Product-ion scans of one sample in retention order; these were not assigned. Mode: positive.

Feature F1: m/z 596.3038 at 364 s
**intense, >30%** 263.135	363.189	383.194	483.247
**moderate, 10-30%** 196.132	250.102	284.126	364.191	401.208	402.205	476.268
**faint, <10%** 264.139	281.145	485.248

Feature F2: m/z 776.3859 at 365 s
**intense, >30%** 162.093	196.042	340.108	390.265	441.060	532.418	558.326	564.277	596.320	608.350	654.447	701.386	732.398	772.493

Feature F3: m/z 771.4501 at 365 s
**intense, >30%** 167.102	180.105	189.095	303.142	364.891	410.800	420.191	421.191	483.245	512.270	596.319	643.870	653.266	728.413

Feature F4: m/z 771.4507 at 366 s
**intense, >30%** 133.988	161.101	180.108	280.116	345.199	460.910	596.332	597.328
**moderate, 10-30%** 134.106	149.127	287.150	343.781	728.676	768.447

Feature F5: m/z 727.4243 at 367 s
**intense, >30%** 279.111	458.189	596.329
**moderate, 10-30%** 146.109	199.097	287.157	384.197	423.846	457.187	492.236	511.244	596.398	630.723	677.800

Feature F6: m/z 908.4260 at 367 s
**intense, >30%** 596.331	597.332
**moderate, 10-30%** 483.249	503.239	598.333	660.340	722.881
**faint, <10%** 179.073	238.948	269.101	452.946	821.788	884.550	905.617

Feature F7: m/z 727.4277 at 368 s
**intense, >30%** 161.093	174.109	241.019	245.043	246.107	249.110	272.070	279.047	448.653	463.275	469.248	581.336	714.106	718.404

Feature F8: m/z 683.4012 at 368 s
**intense, >30%** 110.104	188.078	202.087	301.136	307.203	343.128	412.884	413.272	452.963	596.324	596.368	597.324	680.367	681.281

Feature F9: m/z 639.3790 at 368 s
**intense, >30%** 118.063	139.027	154.126	241.103	287.143	331.172	394.216	398.117	485.829	569.126	596.327	597.331	598.343	607.844

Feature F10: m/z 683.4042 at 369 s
**intense, >30%** 119.116	227.010	227.195	265.229	292.291	303.232	339.185	401.294	448.053	475.352	596.462	649.252	649.394	679.643

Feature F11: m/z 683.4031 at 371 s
**intense, >30%** 159.040	183.185	214.144	219.178	281.193	332.361	531.428	586.145	588.547	597.597	639.020	662.784	679.807	683.396

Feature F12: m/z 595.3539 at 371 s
**intense, >30%** 317.268	317.307	318.267	319.382
**moderate, 10-30%** 128.105	165.170	209.132	243.232	259.239	271.282	454.278	509.520	592.683	593.139

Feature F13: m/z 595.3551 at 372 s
**intense, >30%** 111.092	125.135	131.150	154.108	230.214	233.265	244.239	317.265	320.293	327.660	384.372	458.415	459.161	483.461

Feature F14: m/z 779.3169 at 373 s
**intense, >30%** 258.240	413.462	428.833	461.325	563.445	597.072	677.612
**moderate, 10-30%** 227.060	340.282	564.443	582.594	679.610	761.720	761.860

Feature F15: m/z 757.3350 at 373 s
**intense, >30%** 160.111	197.113	277.215	294.256	369.226	371.322	377.358	378.359	387.376	388.286	427.291	703.660	722.703	753.799

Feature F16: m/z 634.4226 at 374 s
**intense, >30%** 147.160	239.287	255.286	300.031	317.323	355.068	356.435	485.523	491.510	492.424	616.563	617.779	629.875	632.611

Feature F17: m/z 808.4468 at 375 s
**intense, >30%** 108.023	139.142	268.222	295.261	307.078	338.021	557.602	670.356	721.614	722.763	723.756	736.779	769.124	789.668

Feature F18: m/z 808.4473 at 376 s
**intense, >30%** 722.580	723.590	736.603
**moderate, 10-30%** 321.218	336.203	417.382	543.442	544.456	557.469	625.521	695.561	696.641	737.601	789.526

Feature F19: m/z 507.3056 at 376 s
**intense, >30%** 127.073	142.101	155.103	217.121	293.206	301.031	331.701	336.883	371.250	383.298	421.321	435.339	461.310	505.436

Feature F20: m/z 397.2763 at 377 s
**intense, >30%** 271.155
**moderate, 10-30%** 165.092	177.114	209.116	227.122	263.124	272.155
**faint, <10%** 119.051	127.148	128.156	141.963	178.121	199.007	291.228

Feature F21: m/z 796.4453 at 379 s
**intense, >30%** 180.118	185.106	291.190	308.169	386.247	394.852	415.885	616.089	724.424	725.423	758.304	774.902	777.952	794.476

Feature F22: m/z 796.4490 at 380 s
**intense, >30%** 724.425	725.427
**moderate, 10-30%** 543.317	568.333	627.368	697.408	699.429	728.470	776.388	777.384	778.398	782.456	794.400	794.459

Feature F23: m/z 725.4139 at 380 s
**intense, >30%** 612.359	613.361	708.328	710.321
**moderate, 10-30%** 116.072	220.093	296.158	298.182	324.159	493.210	614.368	625.389	709.323
**faint, <10%** 165.126

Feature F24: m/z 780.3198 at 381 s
**intense, >30%** 152.109	183.140	198.137	199.130	222.055	376.253	456.323	538.218	558.277	649.217	677.283	678.280	776.520	778.362

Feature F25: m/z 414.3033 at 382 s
**intense, >30%** 271.154	397.295
**moderate, 10-30%** 272.156
**faint, <10%** 121.064	135.131	149.136	165.091	183.104	209.117	227.138	253.146	273.165	352.286	398.296

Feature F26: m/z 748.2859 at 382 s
**intense, >30%** 321.148	337.134	339.153	354.234	460.203	461.207	502.216	592.243	651.259	653.259	668.312	685.452	712.348	746.296

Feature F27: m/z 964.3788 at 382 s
**intense, >30%** 216.919	277.128	473.035	881.727	896.705	959.937	962.399
**moderate, 10-30%** 553.398	699.297	710.842	733.307	833.827	876.322	896.508

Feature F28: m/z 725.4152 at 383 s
**intense, >30%** 612.362	613.364
**moderate, 10-30%** 708.327	709.331
**faint, <10%** 220.097	288.156	289.170	365.207	415.260	515.307	598.342	614.371	625.392	710.324

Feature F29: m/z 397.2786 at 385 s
**intense, >30%** 271.155
**moderate, 10-30%** 121.063	165.091	272.158
**faint, <10%** 133.084	134.090	145.101	147.079	175.008	183.104	209.116	247.206	291.234	395.278

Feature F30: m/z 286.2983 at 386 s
**intense, >30%** 111.100	111.127	129.092	135.006	144.103	145.124	169.103	170.104	187.036	255.249	261.094	267.207	268.299	284.330

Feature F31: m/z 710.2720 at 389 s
**intense, >30%** 249.085	321.144	339.154	422.194	666.277	667.265
**moderate, 10-30%** 242.103	338.103	394.140	412.150	451.206	495.185	510.199	649.268

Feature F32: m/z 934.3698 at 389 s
**intense, >30%** 191.149	203.078	209.066	236.162	268.969	354.167	437.976	535.147	545.040	575.300	736.249	916.396	931.668	932.387

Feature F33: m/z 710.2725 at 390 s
**intense, >30%** 224.090	242.102	249.084	295.127	321.143	339.150	367.151	569.231	634.254	651.260	666.273	667.275	668.276	692.278

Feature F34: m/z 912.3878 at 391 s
**intense, >30%** 163.151	359.159	377.167	467.073	483.113	496.182	521.206	585.333	749.329	813.331	868.442	876.403	878.409	894.419

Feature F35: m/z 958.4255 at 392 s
**intense, >30%** 721.346	739.360
**moderate, 10-30%** 417.172	531.233	621.252	622.253	653.281	675.358	689.321	708.333	709.331	722.359	740.360	943.508

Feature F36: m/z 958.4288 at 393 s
**intense, >30%** 345.146	363.155	379.161	551.182	583.209	621.261	623.253	653.288	689.319	707.337	721.350	722.349	739.358	740.357

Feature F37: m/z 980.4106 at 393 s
**intense, >30%** 761.340	762.346	763.336
**moderate, 10-30%** 152.074	245.108	269.953	280.108	293.176	399.189	675.249	676.256	976.504	977.421	978.457

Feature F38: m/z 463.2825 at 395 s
**intense, >30%** 157.056	163.110	215.085	245.011	289.217	333.174	356.278	359.165	372.168	375.072	403.827	433.088	460.212	461.286

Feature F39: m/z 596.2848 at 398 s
**intense, >30%** 131.049	161.077	210.148	217.109	277.144	318.145	322.143	324.993	349.228	403.162	410.879	539.126	561.756	562.242

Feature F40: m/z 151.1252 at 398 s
**intense, >30%** 135.104
**moderate, 10-30%** 133.102	134.097	136.108	149.025
**faint, <10%** 120.080	133.895	135.059	148.105

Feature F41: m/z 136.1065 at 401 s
**intense, >30%** 90.973	106.063	110.101	121.090	122.090	123.101	134.097

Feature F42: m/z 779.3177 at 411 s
**intense, >30%** 224.091	276.162	300.966	309.204	385.238	430.912	431.921	513.251	652.227	694.982	705.784	715.748	720.948	777.330

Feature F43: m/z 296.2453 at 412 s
**intense, >30%** 142.086	143.089	160.130	254.243	257.250
**moderate, 10-30%** 150.025	223.173	224.172	237.217	237.301	239.233	239.976	246.940	279.254

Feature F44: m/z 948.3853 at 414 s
**intense, >30%** 291.914	362.926	430.918	537.295	673.360	742.247	743.772	750.304	825.310	848.334	884.358	931.401	945.495	945.979

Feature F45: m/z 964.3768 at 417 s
**intense, >30%** 255.052	546.180	574.193	960.476	961.494	962.411
**moderate, 10-30%** 211.128	245.136	298.974	350.156	416.282	566.015	846.488	864.323

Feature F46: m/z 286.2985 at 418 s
**intense, >30%** 284.330
**moderate, 10-30%** 113.137	167.145
**faint, <10%** 108.097	117.093	141.167	147.080	149.017	155.991	177.128	220.933	233.098	240.003	284.286

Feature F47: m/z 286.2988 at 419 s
**intense, >30%** 284.329
**moderate, 10-30%** 111.118	139.146	149.138	159.005	173.156	174.142	216.180	220.933	253.186	261.760	268.296	283.200	284.293

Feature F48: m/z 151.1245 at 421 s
**intense, >30%** 134.099	135.105
**moderate, 10-30%** 121.095	122.094
**faint, <10%** 117.070	119.070	120.082	132.002	136.109	138.028	145.086	149.041

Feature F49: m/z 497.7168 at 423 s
**intense, >30%** 120.064	220.118	242.100	363.668	379.174
**moderate, 10-30%** 202.110	321.183	379.680	380.176	381.201	441.222	488.729	489.234	489.732

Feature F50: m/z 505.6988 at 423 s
**intense, >30%** 396.164	396.665
**moderate, 10-30%** 311.079	345.130	363.148	372.148	387.160	387.664	397.162	397.664
**faint, <10%** 242.107	310.099	362.139	378.655

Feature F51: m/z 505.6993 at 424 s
**intense, >30%** 396.164	396.666
**moderate, 10-30%** 363.146	371.143	387.159	397.162	397.666
**faint, <10%** 272.086	321.104	332.090	346.126	362.140	364.138	387.665

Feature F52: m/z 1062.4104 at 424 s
**intense, >30%** 994.466	995.470
**moderate, 10-30%** 775.357	973.427	996.469
**faint, <10%** 612.183	675.265	776.356	777.356	870.349	972.427	997.456	998.470	1016.438

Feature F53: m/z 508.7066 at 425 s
**intense, >30%** 396.165	396.665	506.721
**moderate, 10-30%** 324.097	371.142	387.166	397.165	398.166	498.726	499.223	505.723	506.221
**faint, <10%** 242.108	346.123

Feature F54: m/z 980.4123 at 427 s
**intense, >30%** 231.094	239.030	244.180	287.159	315.149	581.281	600.319	676.208	694.333	754.315	909.261	975.464	976.468	978.433

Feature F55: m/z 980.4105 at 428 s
**intense, >30%** 188.104	226.956	305.126	327.235	384.187	390.261	486.929	653.279	677.292	786.187	792.914	933.745	937.431	976.452

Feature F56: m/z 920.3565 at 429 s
**intense, >30%** 242.098	289.288	301.100	454.937	476.269	494.233	525.956	692.837	693.801	719.671	825.445	873.318	900.485	902.146

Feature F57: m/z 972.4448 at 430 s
**intense, >30%** 277.083	359.161	377.173	409.195	531.235	621.256	703.342	721.356	735.357	736.366	754.380	800.304	970.472
**moderate, 10-30%** 226.950

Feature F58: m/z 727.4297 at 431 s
**intense, >30%** 518.316	614.372	615.387	628.403
**moderate, 10-30%** 135.005	220.929	267.112	329.857	425.282	527.385	685.809	705.238	706.338	724.318

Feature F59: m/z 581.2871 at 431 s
**intense, >30%** 177.009	311.281	349.120	422.235	431.746	449.866	473.666	477.266	494.262	496.274	509.291	553.272	554.294	579.264

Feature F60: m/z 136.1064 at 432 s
**intense, >30%** 106.066	120.079	121.089
**moderate, 10-30%** 113.035	121.118	122.085

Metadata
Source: Cyanobacteria
MS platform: maXis
Preparation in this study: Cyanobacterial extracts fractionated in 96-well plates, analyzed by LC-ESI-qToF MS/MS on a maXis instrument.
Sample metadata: method: LC-ESI-qToF MS/MS, maXis
Data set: Cyanobacteria
MassIVE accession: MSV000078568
